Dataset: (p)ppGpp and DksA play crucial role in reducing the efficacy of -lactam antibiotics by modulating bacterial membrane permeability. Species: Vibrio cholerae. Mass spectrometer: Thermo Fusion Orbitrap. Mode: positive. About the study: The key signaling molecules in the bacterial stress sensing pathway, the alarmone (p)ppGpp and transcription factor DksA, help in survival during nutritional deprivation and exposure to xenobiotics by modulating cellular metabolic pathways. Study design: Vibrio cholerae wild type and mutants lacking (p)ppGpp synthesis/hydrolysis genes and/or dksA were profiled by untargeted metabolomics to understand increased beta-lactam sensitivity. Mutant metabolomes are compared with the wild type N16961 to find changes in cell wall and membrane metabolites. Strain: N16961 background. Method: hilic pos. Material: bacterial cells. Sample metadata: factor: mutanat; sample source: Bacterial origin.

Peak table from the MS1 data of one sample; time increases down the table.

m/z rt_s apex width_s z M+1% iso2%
540.4470 1177 8.2e4 9 1 26 -
496.4209 1177 7.9e4 9 1 35 -
343.2956 1177 7.5e4 9 1 20 -
584.4733 1177 6.8e4 9 1 33 -
432.2382 1177 6.3e4 12 1 22 -
424.3633 1177 6.1e4 9 1 19 -
628.4995 1177 5.1e4 9 1 38 -
546.4001 1177 4.3e4 9 - - -
473.2647 1177 3.6e4 9 - - -
590.4264 1177 3.5e4 9 - - -
672.5258 1177 3.5e4 9 1 39 -
502.3740 1177 3.3e4 7 - - -
393.2859 1177 3.0e4 14 - - -
380.3371 1177 2.9e4 9 - - -
415.2116 1177 2.8e4 14 1 29 -
346.2773 1177 2.8e4 9 - - -
634.4524 1177 2.6e4 9 1 35 -
716.5516 1177 2.2e4 7 1 51 -
209.1649 1177 2.0e4 11 - - -
576.4107 1177 1.8e4 7 - - -
210.1852 1177 1.8e4 11 - - -
547.3609 1177 1.6e4 9 - - -
503.3346 1177 1.6e4 7 - - -
532.3845 1177 1.6e4 7 - - -
591.3872 1177 1.6e4 9 - - -
488.3582 1177 1.5e4 7 - - -
278.1752 1177 1.4e4 12 - - -
288.2534 1177 1.4e4 9 - - -
352.3059 1177 1.3e4 7 - - -
458.3842 1177 1.3e4 9 - - -
453.1676 1177 1.2e4 7 - - -
635.4131 1177 1.2e4 9 - - -
489.3191 1177 1.2e4 7 - - -
502.2437 1177 1.2e4 7 - - -
294.2065 1177 1.1e4 12 - - -
330.2639 1177 1.1e4 11 - - -
223.0965 1177 1.1e4 20 - - -
176.0932 1177 1.1e4 34 - - -
212.1645 1177 1.0e4 23 - - -
308.2795 1177 9.9e3 7 - - -
459.3085 1177 9.7e3 7 - - -
577.3709 1177 8.9e3 11 - - -
368.2198 1177 8.7e3 9 - - -
310.2014 1177 8.4e3 23 - - -
561.3765 1177 7.4e3 7 - - -
134.0714 1177 6.4e3 41 - - -
124.0870 1177 5.5e3 46 - - -
452.3946 1178 6.3e4 11 1 25 -
293.1747 1178 5.6e4 11 1 21 -
394.3529 1178 5.4e4 9 1 23 -
205.0859 1178 4.9e4 11 1 12 -
315.1227 1178 4.2e4 9 1 19 -
353.0787 1178 4.2e4 9 - - -
332.1494 1178 4.2e4 9 - - -
343.1541 1178 3.8e4 9 - - -
169.1336 1178 3.7e4 32 - - -
149.0597 1178 3.6e4 9 - - -
371.3266 1178 3.6e4 9 - - -
408.3685 1178 3.3e4 7 1 36 25
163.0754 1178 2.7e4 9 - - -
307.1905 1178 2.7e4 11 - - -
208.1696 1178 2.3e4 12 - - -
360.1806 1178 2.1e4 9 - - -
458.3476 1178 1.9e4 9 - - -
331.1306 1178 1.7e4 7 - - -
381.1100 1178 1.6e4 7 - - -
364.3423 1178 1.5e4 16 - - -
428.3372 1178 1.4e4 9 - - -
300.2898 1178 1.4e4 9 - - -
237.1962 1178 1.3e4 18 - - -
316.2847 1178 1.3e4 11 - - -
272.2584 1178 1.2e4 11 - - -
195.1228 1178 1.2e4 30 - - -
351.3299 1178 9.5e3 21 - - -
321.2061 1178 8.2e3 14 - - -
173.0821 1178 5.5e3 23 - - -
356.3524 1180 7.9e4 12 1 26 -
338.3418 1180 7.4e4 12 1 19 -
384.3473 1180 5.8e4 12 1 24 -
251.9811 1180 5.2e4 16 - - -
394.3083 1180 4.4e4 14 1 24 -
352.3211 1180 2.2e4 11 - - -
318.2064 1180 2.1e4 7 - - -
225.1962 1180 1.7e4 30 - - -
306.3003 1180 1.5e4 25 - - -
191.1040 1180 1.5e4 48 - - -
313.1435 1180 1.4e4 11 - - -
402.9556 1180 1.4e4 12 - - -
507.2279 1180 1.4e4 9 - - -
425.3050 1180 1.4e4 9 - - -
88.0217 1180 1.3e4 9 - - -
699.0064 1180 1.3e4 7 - - -
701.0054 1180 1.3e4 7 - - -
356.3160 1180 1.2e4 11 - - -
404.9556 1180 1.1e4 16 - - -
320.3160 1180 1.0e4 23 - - -
336.3262 1180 9.2e3 12 - - -
286.2378 1180 7.0e3 268 - - -
541.3925 1180 6.7e3 11 - - -
367.2381 1182 5.4e4 12 1 29 -
388.3423 1182 4.0e4 14 1 23 -
429.2403 1182 3.9e4 14 1 41 -
409.2716 1182 3.7e4 12 1 21 -
125.1074 1182 3.4e4 18 - - -
414.4055 1182 2.9e4 16 1 27 -
422.3032 1182 2.7e4 14 1 28 -
150.1125 1182 2.4e4 99 - - -
457.2716 1182 1.0e4 27 - - -
98.0714 1182 8.8e3 73 - - -
263.2493 1182 8.8e3 94 - - -
311.1642 1182 7.8e3 7 - - -
641.4448 1182 6.8e3 11 - - -
303.2894 1182 6.6e3 27 - - -
352.7618 1182 5.3e3 16 - - -
442.4005 1184 2.0e4 18 - - -
253.9795 1184 2.0e4 20 - - -
224.1070 1184 1.2e4 7 - - -
384.7723 1184 9.8e3 9 - - -
399.3471 1184 8.8e3 18 - - -
449.3375 1184 8.6e3 7 - - -
72.0809 1184 8.2e3 23 - - -
146.0812 1184 6.1e3 16 - - -
427.3783 1186 2.2e4 21 - - -
569.3639 1186 1.3e4 21 1 51 -
235.1230 1186 9.5e3 7 - - -
269.0995 1186 8.9e3 27 - - -
292.7980 1186 6.9e3 57 - - -
353.2224 1187 5.2e4 14 1 22 -
531.4079 1187 3.6e4 18 1 29 -
444.4049 1187 1.5e4 25 - - -
447.3471 1187 1.2e4 16 - - -
243.1829 1187 9.9e3 11 - - -
170.1540 1187 8.9e3 25 - - -
122.0965 1187 7.9e3 21 - - -
246.7897 1187 6.9e3 103 - - -
408.7230 1189 7.7e3 66 - - -
292.7926 1189 5.6e3 60 - - -
544.6557 1189 5.6e3 14 - - -
388.7201 1189 5.5e3 37 - - -
181.1699 1191 6.8e4 18 1 13 -
462.3612 1191 1.8e4 18 - - -
344.2657 1191 1.3e4 59 - - -
483.2906 1191 9.2e3 20 - - -
97.0761 1191 8.1e3 55 - - -
152.8883 1191 6.2e3 57 - - -
384.6963 1193 1.5e4 105 - - -
169.0761 1193 7.8e3 14 - - -
484.6529 1193 6.5e3 73 - - -
308.7720 1193 6.3e3 80 - - -
428.3817 1193 6.2e3 23 - - -
122.0894 1193 6.1e3 27 - - -
362.7147 1193 5.6e3 20 - - -
286.7766 1193 5.6e3 98 - - -
721.5069 1194 6.3e4 23 1 48 14
237.2325 1194 2.0e4 14 - - -
175.1635 1194 1.7e4 138 - - -
223.2169 1194 1.4e4 12 - - -
410.7204 1194 7.2e3 60 - - -
366.7251 1194 5.9e3 30 - - -
284.7794 1194 5.8e3 14 - - -
195.1856 1196 7.2e4 11 1 15 -
701.4097 1196 2.8e4 21 1 45 -
167.1543 1196 2.1e4 27 - - -
209.2013 1196 1.6e4 12 - - -
200.1839 1196 5.4e3 27 - - -
487.2189 1196 5.4e3 43 - - -
663.4537 1198 8.0e4 21 1 49 11
139.1230 1198 3.3e4 28 - - -
560.4712 1198 1.2e4 18 - - -
611.1848 1198 9.0e3 149 1 55 -
364.7331 1198 8.1e3 73 - - -
203.0811 1198 7.7e3 67 - - -
424.6968 1198 7.2e3 106 - - -
133.0860 1198 5.5e3 35 - - -
515.4130 1200 4.9e4 21 1 32 -
288.2898 1200 2.7e4 20 1 17 -
573.4661 1200 2.1e4 25 1 36 -
302.7507 1200 1.7e4 98 - - -
537.3949 1200 1.1e4 16 - - -
314.7875 1200 9.4e3 32 - - -
204.2264 1200 5.8e3 23 - - -
334.7903 1200 5.5e3 43 - - -
153.1387 1202 1.8e4 28 - - -
398.6731 1202 1.2e4 98 - - -
111.0918 1202 1.1e4 53 - - -
368.7224 1202 6.0e3 82 - - -
538.1626 1202 5.7e3 32 - - -
274.2741 1203 2.3e4 16 - - -
324.7405 1203 1.7e4 94 - - -
372.7462 1203 7.5e3 53 - - -
708.5116 1203 6.5e3 20 - - -
160.9014 1205 6.5e4 222 - - -
94.9297 1205 6.1e4 330 - - -
684.2030 1205 2.7e4 34 1 54 35
328.7356 1207 6.7e3 78 - - -
360.7092 1207 5.6e3 89 - - -
202.1802 1209 3.1e4 55 - - -
274.8265 1209 6.0e3 30 - - -
434.6421 1209 5.8e3 16 - - -
758.2218 1210 2.9e4 34 - - -
252.8055 1210 8.2e3 64 - - -
558.5855 1210 6.4e3 46 - - -
163.1230 1212 1.5e4 23 - - -
628.5512 1212 8.9e3 30 - - -
366.7306 1212 8.4e3 57 - - -
562.6272 1212 6.6e3 66 - - -
412.3211 1212 6.3e3 7 - - -
536.6037 1212 5.6e3 62 - - -
221.1107 1214 2.3e4 16 - - -
600.5201 1214 7.7e3 27 - - -
460.6265 1214 6.4e3 67 - - -
394.3468 1214 5.5e3 44 - - -
304.2999 1216 9.8e3 28 - - -
378.6810 1216 8.5e3 96 - - -
242.7948 1217 2.8e4 121 - - -
759.2223 1217 1.7e4 44 1 77 -
244.2635 1217 7.8e3 21 - - -
656.5826 1219 9.0e3 32 1 54 -
115.0503 1219 5.9e3 43 - - -
442.4005 1219 5.8e3 18 - - -
300.7534 1221 1.9e4 94 - - -
144.1383 1221 1.6e4 43 - - -
832.2406 1221 1.0e4 44 1 78 71
219.1744 1221 5.2e3 25 - - -
473.2647 1223 3.1e4 11 - - -
258.2791 1223 2.5e4 12 - - -
453.1676 1223 1.4e4 12 - - -
392.6579 1223 1.2e4 76 - - -
304.7481 1223 9.2e3 105 - - -
380.7071 1223 6.1e3 67 - - -
318.7247 1225 2.3e4 106 - - -
168.8622 1225 1.3e4 101 - - -
386.6939 1225 8.8e3 89 - - -
390.6600 1225 8.6e3 114 - - -
366.7250 1225 5.6e3 23 - - -
226.8208 1226 1.8e4 105 - - -
400.6704 1226 1.7e4 80 - - -
436.6472 1226 5.9e3 30 - - -
320.7222 1228 1.1e4 99 - - -
450.6160 1228 7.6e3 85 - - -
500.6270 1228 6.1e3 23 - - -
257.2476 1228 5.3e3 37 - - -
382.6989 1230 1.0e4 105 - - -
402.6680 1230 9.9e3 87 - - -
458.6289 1230 8.1e3 85 - - -
426.6944 1230 7.8e3 67 - - -
388.7202 1230 6.5e3 21 - - -
249.1961 1230 6.0e3 16 - - -
244.7920 1232 1.9e4 106 - - -
268.2384 1232 1.5e4 11 - - -
448.6186 1232 7.0e3 48 - - -
352.7618 1232 5.6e3 43 - - -
326.7379 1233 1.5e4 89 - - -
286.2377 1233 5.8e3 25 - - -
334.1122 1235 1.9e4 12 - - -
227.2118 1235 7.7e3 14 - - -
476.6005 1235 6.1e3 41 - - -
532.5617 1235 5.9e3 96 - - -
284.7795 1237 5.9e3 60 - - -
254.2227 1239 2.5e4 18 - - -
247.1805 1239 1.4e4 21 - - -
269.8137 1239 7.4e3 76 - - -
761.2201 1239 5.7e3 39 - - -
330.9488 1239 5.4e3 28 - - -
343.7463 1241 6.4e3 71 - - -
316.7273 1242 1.8e4 110 - - -
213.1961 1242 1.5e4 18 - - -
376.6837 1242 1.2e4 115 - - -
474.6031 1242 8.0e3 83 - - -
157.1700 1242 6.1e3 20 - - -
240.2071 1244 2.5e4 18 - - -
374.6860 1244 9.9e3 98 - - -
534.5590 1244 6.1e3 83 - - -
209.2012 1244 6.0e3 16 - - -
361.9814 1246 6.0e3 20 - - -
215.2231 1248 1.1e4 105 - - -
227.1948 1248 7.0e3 23 - - -
684.6138 1248 6.5e3 43 - - -
409.2716 1249 8.7e3 128 - - -
226.1914 1253 5.0e4 27 - - -
464.6614 1255 5.3e3 20 - - -
185.1648 1257 2.0e4 34 - - -
124.0870 1257 6.5e3 30 - - -
351.3300 1257 5.8e3 16 - - -
212.1183 1258 8.2e3 23 - - -
512.5771 1258 5.5e3 34 - - -
182.1903 1260 1.8e4 16 - - -
115.0503 1260 6.6e3 105 - - -
146.0812 1262 5.7e3 25 - - -
394.2896 1262 5.6e3 23 - - -
212.1758 1264 2.1e4 44 - - -
186.1601 1264 5.7e3 41 - - -
206.1540 1265 8.3e3 37 - - -
770.3038 1265 5.6e3 20 - - -
101.0962 1267 6.4e3 59 - - -
226.1802 1269 7.6e3 23 - - -
388.7315 1269 6.8e3 140 - - -
153.1386 1269 5.7e3 35 - - -
407.6917 1269 5.4e3 90 - - -
155.1543 1271 8.5e3 34 - - -
118.0945 1271 5.8e3 20 - - -
200.1838 1271 5.6e3 66 - - -
438.6311 1271 5.3e3 25 - - -
394.3532 1271 5.3e3 16 - - -
717.3987 1272 6.8e3 28 - - -
680.3979 1272 6.7e3 51 - - -
192.1747 1272 5.9e3 64 - - -
614.4841 1274 6.6e3 14 - - -
198.1601 1274 6.2e3 73 - - -
686.2011 1274 5.3e3 41 - - -
246.1601 1276 7.0e3 34 - - -
627.4925 1276 6.3e3 110 - - -
766.3097 1276 6.1e3 43 - - -
308.2333 1276 5.7e3 27 - - -
83.0857 1276 5.2e3 16 - - -
721.3932 1278 7.9e3 106 - - -
674.4063 1278 7.1e3 92 - - -
221.1384 1278 6.2e3 122 - - -
703.4219 1278 5.7e3 35 - - -
538.1627 1278 5.7e3 32 - - -
226.1591 1278 5.7e3 73 - - -
139.0754 1280 5.4e3 59 - - -
184.1809 1281 5.8e3 37 - - -
330.9488 1281 5.7e3 73 - - -
390.7289 1283 6.5e3 92 - - -
403.1107 1283 6.3e3 67 - - -
191.1179 1283 5.7e3 37 - - -
474.2683 1283 5.4e3 23 - - -
659.4401 1288 7.3e3 87 - - -
81.0449 1288 6.0e3 82 - - -
192.1383 1290 1.5e4 50 - - -
178.1227 1292 3.9e4 55 - - -
629.4897 1292 8.5e3 119 - - -
215.1254 1292 7.9e3 138 - - -
342.6831 1292 6.7e3 59 - - -
137.1074 1292 5.5e3 41 - - -
913.3395 1294 5.8e3 23 - - -
703.4217 1294 5.6e3 14 - - -
631.4870 1294 5.3e3 57 - - -
351.3300 1297 5.2e3 30 - - -
101.1074 1299 7.7e3 85 - - -
235.1904 1301 6.3e3 145 - - -
775.8554 1303 5.6e3 12 - - -
185.1478 1303 5.4e3 51 - - -
567.5365 1304 6.1e3 90 - - -
971.1723 1304 6.1e3 48 - - -
228.8130 1304 6.0e3 37 - - -
474.2682 1306 9.3e3 55 - - -
98.0602 1306 5.3e3 75 - - -
143.1180 1308 6.9e4 124 - - -
184.1445 1308 4.8e4 128 - - -
453.1676 1308 2.7e4 16 1 29 -
663.4350 1308 6.5e3 117 - - -
89.0598 1308 5.7e3 18 - - -
230.8101 1308 5.5e3 53 - - -
178.1339 1310 1.7e4 25 - - -
331.7618 1312 6.9e3 92 - - -
954.2377 1312 5.8e3 20 - - -
136.0758 1312 5.8e3 28 - - -
770.3042 1315 6.2e3 39 - - -
226.1802 1315 5.7e3 59 - - -
614.4502 1317 6.9e3 51 - - -
329.1726 1317 6.4e3 35 - - -
425.6631 1319 6.9e3 106 - - -
314.7989 1320 7.5e3 138 - - -
190.8232 1320 7.1e3 119 - - -
139.0696 1320 5.3e3 43 - - -
473.2648 1324 3.0e4 43 - - -
964.2196 1324 6.3e3 48 - - -
909.3452 1324 6.0e3 32 - - -
512.5640 1324 5.3e3 28 - - -
144.1213 1326 8.0e3 74 - - -
773.8581 1326 5.8e3 43 - - -
342.6832 1326 5.4e3 14 - - -
973.1700 1327 5.5e3 30 - - -
128.1435 1329 1.8e4 34 - - -
680.3977 1331 5.8e3 27 - - -
766.3095 1333 5.2e3 21 - - -
936.2664 1335 5.4e3 23 - - -
925.3191 1336 7.8e3 60 - - -
263.2492 1338 7.1e3 126 - - -
570.4577 1338 6.4e3 46 - - -
306.2721 1338 5.8e3 34 - - -
116.0707 1338 5.8e3 89 - - -
361.9816 1338 5.7e3 35 - - -
414.4056 1338 5.5e3 16 - - -
372.3192 1338 5.4e3 11 - - -
511.1941 1338 5.4e3 16 - - -
228.8130 1340 6.2e3 12 - - -
586.4970 1342 5.3e3 16 - - -
894.4072 1343 5.2e3 11 - - -
871.4806 1345 6.5e3 71 - - -
286.2377 1345 6.2e3 28 - - -
606.4654 1345 5.7e3 20 - - -
104.1071 1345 5.6e3 37 - - -
257.2475 1347 5.5e3 28 - - -
111.0918 1351 5.3e3 12 - - -
131.0816 1352 5.5e3 11 - - -
207.1591 1354 5.6e3 28 - - -
115.0503 1356 5.5e3 14 - - -
849.5903 1359 5.5e3 21 - - -
438.6311 1361 5.3e3 20 - - -
674.4062 1365 5.7e3 25 - - -
